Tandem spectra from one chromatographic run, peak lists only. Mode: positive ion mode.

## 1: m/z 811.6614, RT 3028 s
#1 184.0294:100
#2 752.5974:38
#3 751.5963:25
#4 793.7135:18
#5 628.5934:6
#6 184.9132:5
#7 627.5655:3

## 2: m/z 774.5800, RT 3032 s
#1 633.6250:100
#2 184.0291:97
#3 632.6243:13
#4 731.5438:11
#5 184.9897:11
#6 390.3588:10
#7 631.5914:8
#8 605.6022:4
#9 385.2523:3

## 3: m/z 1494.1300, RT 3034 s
#1 760.7001:100
#2 734.7075:86
#3 788.6901:36
#4 747.5986:27
#5 762.7397:25
#6 706.5394:25
#7 748.7167:21
#8 761.6881:21
#9 732.6710:20
#10 746.6406:20
#11 733.7269:14
#12 606.6331:12
#13 774.6971:10
#14 943.7385:8

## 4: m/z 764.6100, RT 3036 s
#1 184.0726:100
#2 185.0763:23
#3 186.0769:13

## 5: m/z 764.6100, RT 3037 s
#1 184.0205:100
#2 185.0334:29
#3 623.5447:16
#4 186.0162:14
#5 378.2661:8
#6 387.3048:3

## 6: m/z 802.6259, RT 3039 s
#1 183.9978:100
#2 759.5287:13
#3 418.2527:10
#4 603.5449:5
#5 184.9682:5
#6 661.7075:4
#7 617.6229:3
#8 385.2405:3

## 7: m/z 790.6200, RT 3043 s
#1 184.0318:100
#2 185.0102:23
#3 605.5833:19
#4 186.0173:7
#5 406.2944:6
#6 649.5403:6

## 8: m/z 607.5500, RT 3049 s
#1 551.3498:100
#2 495.3080:9
#3 266.2398:8
#4 265.2409:8
#5 552.0641:5
#6 267.2262:5

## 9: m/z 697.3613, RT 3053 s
#1 323.3152:100
#2 680.3970:78
#3 340.0296:25
#4 305.3180:20
#5 679.7469:14

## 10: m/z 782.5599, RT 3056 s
#1 723.5326:100
#2 184.0075:60
#3 641.5875:37
#4 599.5035:15
#5 627.5693:7
#6 640.6334:5
#7 613.6556:4
#8 722.8730:4

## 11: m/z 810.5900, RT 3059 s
#1 751.5787:100
#2 184.0094:88
#3 627.5691:18
#4 750.6116:13
#5 625.5396:11
#6 669.5856:6
#7 184.9048:4
#8 655.6625:4

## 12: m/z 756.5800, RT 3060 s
#1 184.0727:100
#2 364.2911:32
#3 365.2943:20
#4 363.2882:18
#5 393.2945:8
#6 146.9812:6
#7 95.0853:6
#8 392.2930:5
#9 295.3178:5
#10 394.2970:4
#11 294.3141:3
#12 109.1009:3

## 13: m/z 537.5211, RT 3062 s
#1 520.0787:100
#2 281.2041:72
#3 504.1341:27
#4 225.1747:26
#5 521.1063:17
#6 297.2599:17
#7 155.1157:13
#8 263.3293:13
#9 239.2802:12
#10 282.0560:12
#11 141.1611:10
#12 169.1287:10
#13 518.7238:8
#14 505.1323:8

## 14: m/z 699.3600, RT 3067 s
#1 682.3602:100
#2 323.3168:63
#3 325.2994:38
#4 324.2771:28
#5 681.5612:28
#6 342.0265:17
#7 280.2503:15
#8 339.9888:13
#9 643.5646:10
#10 306.3529:8
#11 519.5608:7
#12 307.3588:6
#13 341.0175:6
#14 281.3539:4

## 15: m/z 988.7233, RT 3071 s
#1 970.5142:100
#2 971.2404:56
#3 909.6724:49
#4 972.0282:43
#5 646.6945:42
#6 486.0189:25
#7 606.5698:22
#8 382.1289:18
#9 808.6190:17
#10 571.4655:15
#11 750.8165:14
#12 661.8433:14
#13 732.8455:14
#14 888.7874:13

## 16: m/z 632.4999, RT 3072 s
#1 503.2740:100
#2 614.7250:51
#3 615.5256:45
#4 265.2286:36
#5 559.4343:31
#6 293.2568:27
#7 447.1783:26
#8 577.4329:24
#9 613.7226:23
#10 558.8068:14
#11 341.3087:14
#12 349.3196:13
#13 347.3268:13
#14 264.1943:12

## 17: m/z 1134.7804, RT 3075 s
#1 1116.8419:100
#2 630.6252:46
#3 648.6704:12
#4 972.8934:10
#5 954.8462:9
#6 792.7704:3

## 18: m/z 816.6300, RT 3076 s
#1 184.0249:100
#2 631.6082:45
#3 184.9991:21
#4 757.5972:20
#5 186.0497:6
#6 675.6343:3
#7 773.6365:3

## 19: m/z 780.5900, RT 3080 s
#1 639.5897:100
#2 364.2349:53
#3 417.3227:31
#4 392.2751:25
#5 390.2646:21
#6 762.6173:21
#7 393.2785:18
#8 389.2855:11
#9 418.2882:9
#10 394.2906:9
#11 391.3029:9
#12 388.2885:7
#13 184.0069:7
#14 721.5058:6

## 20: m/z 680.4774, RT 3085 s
#1 624.4085:100
#2 662.5850:71
#3 663.6284:27
#4 623.4445:17
#5 183.9906:14
#6 568.5481:8
#7 671.7134:7
#8 495.4716:6
#9 500.6563:5
#10 539.6732:5
#11 606.5879:4
#12 270.2988:4
#13 185.0505:4
#14 672.4551:3

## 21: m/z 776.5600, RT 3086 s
#1 392.3018:100
#2 385.2817:36
#3 184.0206:34
#4 758.5815:17
#5 390.2828:13
#6 733.5607:12
#7 591.5905:10
#8 635.5837:9
#9 387.3041:5
#10 185.0037:4

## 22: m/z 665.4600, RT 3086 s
#1 553.3318:100
#2 497.2693:77
#3 609.3931:66
#4 496.2661:54
#5 552.3286:39
#6 327.2274:23
#7 665.4559:22
#8 608.3901:14
#9 495.2628:9
#10 328.2311:9
#11 184.0720:9
#12 441.2052:8
#13 440.2056:8
#14 282.2778:6

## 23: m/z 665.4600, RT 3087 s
#1 609.4154:100
#2 608.4689:22
#3 553.3517:13
#4 552.3759:5
#5 610.0869:4

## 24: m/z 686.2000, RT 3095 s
#1 361.0242:100
#2 359.0267:97
#3 149.0442:80
#4 225.0421:65
#5 285.0081:56
#6 360.0269:52
#7 221.0831:49
#8 343.0150:45
#9 341.0159:41
#10 91.0571:36
#11 287.0057:31
#12 167.0547:28
#13 239.0935:28
#14 342.0175:24

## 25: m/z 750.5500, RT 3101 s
#1 364.2519:100
#2 390.2684:59
#3 387.2886:47
#4 392.2943:36
#5 732.5739:30
#6 609.5588:22
#7 184.0260:15
#8 361.2620:15
#9 359.2523:10
#10 707.5479:5
#11 365.2382:5
#12 185.0040:5
#13 266.2431:3

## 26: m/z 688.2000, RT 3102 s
#1 361.0238:100
#2 343.0139:47
#3 362.0243:44
#4 357.0655:43
#5 363.0218:38
#6 360.0275:35
#7 149.0440:32
#8 359.0292:32
#9 225.0422:22
#10 358.0656:22
#11 342.0164:20
#12 221.0832:20
#13 345.0126:20
#14 227.0380:20

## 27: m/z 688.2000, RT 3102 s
#1 431.1134:100
#2 433.1010:86
#3 432.0956:57
#4 430.1250:27
#5 357.0648:21
#6 429.1122:15
#7 343.0093:15
#8 359.0631:10
#9 358.0509:9
#10 344.9969:7
#11 356.0650:6
#12 344.0022:6
#13 355.0750:5
#14 342.0271:5

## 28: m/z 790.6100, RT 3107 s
#1 605.6303:100
#2 184.0524:51
#3 185.0399:13
#4 649.5441:12
#5 186.0475:4

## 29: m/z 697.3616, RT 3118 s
#1 323.2890:100
#2 680.2631:86
#3 641.5098:37
#4 339.9876:28
#5 305.2749:18
#6 678.8589:4
#7 585.4973:3
#8 573.5192:3

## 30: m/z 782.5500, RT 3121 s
#1 723.5739:100
#2 393.3369:79
#3 392.3317:55
#4 184.0801:50
#5 641.6628:48
#6 394.3324:41
#7 390.3459:31
#8 764.6840:23
#9 391.3507:22
#10 599.5596:17
#11 389.3488:15
#12 602.6650:10
#13 627.6243:6
#14 620.6567:5

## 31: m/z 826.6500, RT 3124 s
#1 184.0101:100
#2 627.5701:48
#3 185.0091:22
#4 767.5610:7
#5 185.9775:5
#6 685.6462:4
#7 766.5966:4
#8 664.6614:4

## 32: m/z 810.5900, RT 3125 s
#1 751.5942:100
#2 184.0491:94
#3 669.6586:19
#4 750.6251:17
#5 625.5903:16
#6 627.6106:15
#7 655.6237:7
#8 185.0305:4
#9 648.7231:4

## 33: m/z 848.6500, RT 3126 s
#1 184.0091:100
#2 707.6176:50
#3 788.6228:17
#4 789.6161:7
#5 663.6545:6
#6 184.8967:4
#7 526.3784:3

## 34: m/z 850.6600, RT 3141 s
#1 184.0304:100
#2 709.6784:15
#3 185.0021:14
#4 651.5890:8
#5 577.5609:6

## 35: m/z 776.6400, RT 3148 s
#1 184.0422:100
#2 392.3136:56
#3 185.0291:24
#4 385.2897:20
#5 758.6082:10
#6 186.0317:9
#7 390.2738:8
#8 733.5539:6
#9 591.5972:5
#10 635.5803:3
#11 387.3583:3

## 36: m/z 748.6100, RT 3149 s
#1 184.0235:100
#2 607.5953:33
#3 364.2492:30
#4 185.0106:18
#5 385.2525:13
#6 186.0347:7
#7 730.5660:6
#8 606.5909:5

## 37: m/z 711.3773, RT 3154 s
#1 337.3022:100
#2 694.2805:70
#3 339.9689:21
#4 319.3217:20
#5 655.4831:11
#6 692.7745:5
#7 337.9324:4
#8 565.6678:4

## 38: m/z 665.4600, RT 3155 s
#1 497.2693:100
#2 553.3314:100
#3 609.3930:75
#4 496.2665:66
#5 665.4557:51
#6 552.3297:40
#7 608.3894:16
#8 495.2632:14
#9 440.2049:13
#10 184.0723:13
#11 441.2064:11
#12 551.3204:3

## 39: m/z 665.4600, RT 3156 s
#1 609.3849:100
#2 608.4478:24
#3 553.3434:12
#4 552.3450:5
#5 610.0406:5

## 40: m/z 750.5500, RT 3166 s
#1 184.0724:100
#2 185.0761:25
#3 186.0768:11
#4 387.2872:3

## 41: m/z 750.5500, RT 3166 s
#1 364.2499:100
#2 184.0214:74
#3 390.2763:61
#4 387.2881:50
#5 392.2714:36
#6 732.5764:30
#7 185.0172:21
#8 609.5773:21
#9 361.2541:15
#10 359.2504:9
#11 186.0107:9
#12 365.2460:6
#13 707.5634:5
#14 266.3328:4

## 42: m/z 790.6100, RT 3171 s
#1 605.5835:100
#2 184.0242:31
#3 649.5781:11
#4 185.0251:7
#5 606.2433:4
#6 186.0341:4

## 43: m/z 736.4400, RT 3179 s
#1 184.0233:100
#2 380.3864:76
#3 719.4783:41
#4 379.4027:28
#5 185.0248:27
#6 362.3547:25
#7 322.0153:19
#8 718.8434:13
#9 612.5911:13
#10 361.3608:10
#11 186.0193:8
#12 611.6292:8
#13 322.9863:6
#14 294.2946:5

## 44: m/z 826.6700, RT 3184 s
#1 184.0603:100
#2 808.7127:73
#3 627.5819:59
#4 685.7237:14
#5 646.6751:14
#6 783.6353:10
#7 185.0632:8
#8 767.5672:6
#9 784.7523:4
#10 664.7336:4

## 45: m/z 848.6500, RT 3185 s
#1 184.0175:100
#2 707.6625:14
#3 789.5695:7
#4 552.4927:6
#5 788.6656:5
#6 663.6162:4

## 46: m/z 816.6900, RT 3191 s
#1 184.0456:100
#2 185.0235:29
#3 798.7562:18
#4 186.0383:14
#5 797.7451:12
#6 631.6047:8
#7 757.5984:5

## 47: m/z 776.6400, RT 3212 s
#1 184.0443:100
#2 185.0383:28
#3 652.6440:21
#4 392.3159:14
#5 186.0280:8
#6 385.2683:5

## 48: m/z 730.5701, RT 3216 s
#1 392.3218:100
#2 339.2991:23
#3 712.6155:14
#4 364.2846:6

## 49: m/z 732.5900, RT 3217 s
#1 591.5841:100
#2 184.0131:42
#3 393.2719:30
#4 394.2858:19
#5 392.2593:18
#6 714.5919:10
#7 340.2532:7
#8 339.2521:5
#9 341.2530:4
#10 592.3712:4

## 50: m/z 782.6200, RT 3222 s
#1 264.2676:100
#2 184.0727:72
#3 252.2676:19
#4 282.2782:8
#5 146.9812:6
#6 95.0853:4
#7 124.9994:3

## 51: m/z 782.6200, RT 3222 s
#1 602.6012:100
#2 620.5993:44
#3 723.5107:22
#4 421.3265:22
#5 641.6014:15
#6 420.3312:13
#7 422.3265:12
#8 604.6236:11
#9 764.6189:8
#10 184.0006:8
#11 390.2661:7
#12 446.3318:6
#13 590.6039:6
#14 264.2166:4

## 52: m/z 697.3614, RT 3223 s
#1 323.2867:100
#2 641.5139:83
#3 680.3925:64
#4 679.7669:41
#5 340.0349:23
#6 305.2848:19
#7 585.5333:8
#8 678.6365:7
#9 573.4624:7
#10 599.5568:3
#11 473.3696:3
#12 529.3593:3

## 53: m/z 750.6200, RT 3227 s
#1 184.0527:100
#2 185.0314:29
#3 364.2558:13
#4 186.0202:11
#5 390.3082:8
#6 387.2953:6
#7 732.6031:5
#8 392.2975:5

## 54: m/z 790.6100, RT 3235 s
#1 605.5966:100
#2 184.0180:35
#3 649.5591:11
#4 185.0152:9
#5 186.0350:3

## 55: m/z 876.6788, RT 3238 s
#1 184.0052:100
#2 735.6808:44
#3 577.5335:11
#4 691.7197:7
#5 603.5327:5
#6 734.6616:4
#7 184.8303:3

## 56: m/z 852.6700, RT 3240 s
#1 184.0247:100
#2 184.9992:17
#3 793.6184:10
#4 653.6471:7
#5 792.6426:7
#6 835.6281:6
#7 770.6567:6
#8 711.7035:3
#9 186.0433:3

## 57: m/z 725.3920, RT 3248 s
#1 351.3504:100
#2 708.4160:47
#3 364.2638:27
#4 333.3438:24
#5 365.2661:20
#6 340.0004:20
#7 707.7839:17
#8 362.2844:9
#9 666.5525:7
#10 361.2808:6
#11 681.5499:3
#12 669.5857:3

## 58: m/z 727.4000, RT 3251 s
#1 710.3992:100
#2 351.3338:97
#3 353.3225:67
#4 352.3319:43
#5 709.7034:34
#6 364.2384:28
#7 668.5283:23
#8 333.3210:22
#9 365.2879:20
#10 341.9713:17
#11 335.3680:13
#12 339.9953:12
#13 586.6255:11
#14 340.9598:10

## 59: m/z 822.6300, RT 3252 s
#1 184.0182:100
#2 681.6328:56
#3 763.6252:36
#4 779.6251:18
#5 184.9928:5
#6 637.6705:4
#7 804.7493:4
#8 642.7190:3
#9 762.6251:3

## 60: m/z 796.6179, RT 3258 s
#1 184.0167:100
#2 737.5763:76
#3 655.6106:38
#4 736.6447:9
#5 615.6727:7
#6 184.9400:7
#7 613.6046:5
#8 616.6737:3
#9 753.6500:3

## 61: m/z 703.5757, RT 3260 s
#1 184.0224:100
#2 364.2278:38
#3 365.2415:33
#4 685.5813:26
#5 340.2523:11
#6 339.2529:9

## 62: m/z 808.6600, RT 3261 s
#1 184.0726:100
#2 262.2519:53
#3 264.2675:10
#4 250.2518:9
#5 628.6005:6
#6 280.2622:5
#7 146.9811:4
#8 626.5826:3
#9 630.6155:3

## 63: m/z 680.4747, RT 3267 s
#1 624.4799:100
#2 662.6891:68
#3 663.5281:20
#4 623.4916:19
#5 661.7922:15
#6 568.4428:8
#7 184.0373:6
#8 311.0997:4
#9 309.2002:3

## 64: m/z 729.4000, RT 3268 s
#1 390.2924:100
#2 391.2750:82
#3 353.3683:65
#4 711.7679:64
#5 712.4644:56
#6 393.2841:39
#7 392.2822:39
#8 352.3498:36
#9 351.3475:21
#10 669.5867:21
#11 670.5115:20
#12 340.2656:19
#13 339.2682:18
#14 335.3586:15

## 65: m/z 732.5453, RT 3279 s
#1 184.0240:100
#2 591.5924:58
#3 393.2853:14
#4 392.2617:10
#5 394.2871:8
#6 714.6064:5
#7 340.2715:4

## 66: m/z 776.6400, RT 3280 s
#1 184.0532:100
#2 392.3127:43
#3 635.6486:28
#4 185.0505:24
#5 385.2781:14
#6 652.6723:12
#7 758.6434:9
#8 186.0585:8
#9 390.2957:7
#10 591.5884:5
#11 733.6281:3
#12 634.6603:3

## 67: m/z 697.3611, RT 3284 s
#1 323.2796:100
#2 680.3995:64
#3 679.7250:56
#4 641.5399:50
#5 339.9894:24
#6 305.2335:15
#7 678.7059:9
#8 311.3054:8
#9 573.5569:8
#10 623.4988:7
#11 599.4537:6
#12 640.5293:4
#13 585.5189:3
#14 529.4233:3

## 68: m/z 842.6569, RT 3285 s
#1 184.0057:100
#2 657.6024:13
#3 783.5996:10
#4 782.7014:4
#5 824.8038:3
#6 505.2258:3
#7 799.6423:3

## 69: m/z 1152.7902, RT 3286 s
#1 1134.8505:100
#2 648.7704:30
#3 972.7968:12
#4 630.6185:6
#5 666.7123:4
#6 990.9904:4

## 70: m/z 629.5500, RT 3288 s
#1 611.6395:100
#2 610.6550:72
#3 262.2264:66
#4 341.3025:31
#5 263.2233:25
#6 264.2394:16
#7 342.2905:16
#8 599.6411:13
#9 598.6246:11
#10 280.2362:7
#11 343.2819:7
#12 345.2708:7
#13 265.2409:7
#14 468.4508:6

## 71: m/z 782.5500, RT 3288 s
#1 184.0724:100
#2 391.3185:11
#3 146.9810:10
#4 599.4978:7
#5 264.2673:6
#6 363.2873:5
#7 577.5169:4

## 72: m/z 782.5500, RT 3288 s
#1 723.5485:100
#2 641.6539:79
#3 392.3016:63
#4 184.0135:38
#5 420.3408:36
#6 391.3518:25
#7 602.6554:21
#8 599.5632:19
#9 764.6516:16
#10 363.2918:9
#11 421.3502:8
#12 620.6558:8
#13 393.3239:7
#14 390.3037:6

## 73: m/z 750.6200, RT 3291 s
#1 184.0724:100
#2 185.0761:24
#3 186.0768:10
#4 124.9992:4

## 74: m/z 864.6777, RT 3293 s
#1 184.0055:100
#2 805.6016:23
#3 679.6723:8
#4 782.6600:6
#5 681.6385:5
#6 733.5795:4
#7 846.6522:4

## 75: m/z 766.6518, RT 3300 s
#1 264.2677:100
#2 184.0727:54
#3 252.2677:12
#4 282.2783:11
#5 588.6059:4

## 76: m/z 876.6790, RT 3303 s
#1 184.0003:100
#2 735.6615:65
#3 577.5330:13
#4 691.5955:7
#5 603.6205:5
#6 745.6631:4
#7 859.8181:4
#8 592.4777:4
#9 817.7053:3

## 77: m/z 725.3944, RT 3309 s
#1 351.3651:100
#2 708.4012:49
#3 333.3350:27
#4 340.0055:18
#5 707.7510:10
#6 364.3141:8
#7 365.3073:5
#8 666.5676:4

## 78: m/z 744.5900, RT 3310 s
#1 603.5586:100
#2 183.9973:87
#3 406.3003:34
#4 392.2831:20
#5 378.2748:12
#6 726.5982:12
#7 339.2878:7
#8 420.3337:7
#9 504.3494:6
#10 353.2924:6
#11 364.2535:4
#12 367.3149:4

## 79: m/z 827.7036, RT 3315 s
#1 184.0354:100
#2 686.6879:32
#3 809.7486:15
#4 628.5876:8
#5 685.6967:6
#6 185.0212:5
#7 684.6462:3

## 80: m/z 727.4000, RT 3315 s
#1 710.1851:100
#2 351.3621:67
#3 668.6225:42
#4 353.4366:40
#5 352.3658:31
#6 364.3022:26
#7 365.3214:22
#8 586.6724:16
#9 342.0784:14
#10 667.6164:9
#11 363.3489:8
#12 334.4073:8
#13 671.5886:7
#14 335.3993:7

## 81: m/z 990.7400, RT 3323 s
#1 972.9887:100
#2 854.7948:28
#3 648.7150:24
#4 828.8104:16
#5 631.6710:15
#6 770.7902:15
#7 909.4404:12
#8 796.6597:11
#9 244.2695:10
#10 581.5479:10
#11 563.6936:10
#12 551.7463:10
#13 366.6621:10
#14 676.3541:9

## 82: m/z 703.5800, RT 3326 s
#1 184.0189:100
#2 364.2682:33
#3 365.2761:30
#4 685.6191:22
#5 340.2828:9
#6 339.2663:7

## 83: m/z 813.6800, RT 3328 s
#1 184.0018:100
#2 651.6903:57
#3 795.6910:26
#4 628.5709:11
#5 650.6891:10

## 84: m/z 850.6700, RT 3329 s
#1 709.6591:100
#2 184.0201:43
#3 790.6565:15
#4 791.6765:10

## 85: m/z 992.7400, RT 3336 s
#1 975.7511:100
#2 974.8974:61
#3 856.6320:46
#4 983.7815:41
#5 309.1912:38
#6 762.7252:32
#7 668.8829:30
#8 907.7241:20
#9 635.7398:17
#10 891.6815:17
#11 900.5441:16
#12 932.7726:15
#13 605.6738:14
#14 691.6637:14

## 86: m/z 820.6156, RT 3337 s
#1 184.0131:100
#2 434.3360:20
#3 460.3522:20
#4 679.6243:14
#5 761.5826:9
#6 802.6890:8
#7 549.4973:8
#8 635.6336:5
#9 387.2720:5
#10 760.5786:5
#11 185.0055:4

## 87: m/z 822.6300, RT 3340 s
#1 184.0206:100
#2 681.6332:50
#3 763.6084:26
#4 642.6742:14
#5 779.6320:6
#6 549.5148:6
#7 551.5234:6
#8 184.9703:5
#9 660.6860:4
#10 804.7689:4
#11 637.6431:4
#12 523.5048:4

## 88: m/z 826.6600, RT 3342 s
#1 184.0367:100
#2 685.6590:59
#3 627.5957:35
#4 684.7013:8
#5 185.0360:4
#6 826.6703:3

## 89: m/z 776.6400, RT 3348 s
#1 183.9996:100
#2 392.2703:63
#3 385.2623:24
#4 184.9876:24
#5 635.6025:14
#6 390.2534:12
#7 758.5815:12
#8 591.5596:11
#9 186.0007:8
#10 652.6362:7
#11 387.2502:4

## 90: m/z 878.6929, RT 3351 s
#1 184.0243:100
#2 747.6993:12
#3 761.6611:11
#4 579.5565:9
#5 605.6893:7
#6 819.6907:7
#7 577.6075:7
#8 737.6854:7
#9 861.5795:5
#10 742.6200:4
#11 796.6978:3
#12 564.5224:3
#13 185.0505:3
#14 695.7392:3

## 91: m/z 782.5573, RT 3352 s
#1 723.5326:100
#2 184.0296:40
#3 420.3292:31
#4 392.2855:29
#5 641.6245:28
#6 599.5434:17
#7 602.6305:13
#8 391.3192:11
#9 764.6436:10
#10 363.3022:7
#11 620.6050:5
#12 393.2976:4
#13 421.3399:4

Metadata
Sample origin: Homo sapiens
MS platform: LTQ Orbitrap Velos
Preparation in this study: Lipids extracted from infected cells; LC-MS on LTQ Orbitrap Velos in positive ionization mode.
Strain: 2B4
Material: cells
Treatment: mock infection
Time: 72 h post-infection
Method: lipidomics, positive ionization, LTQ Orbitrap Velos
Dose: MOI 5
Title: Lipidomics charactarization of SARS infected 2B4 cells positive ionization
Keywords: proteomics
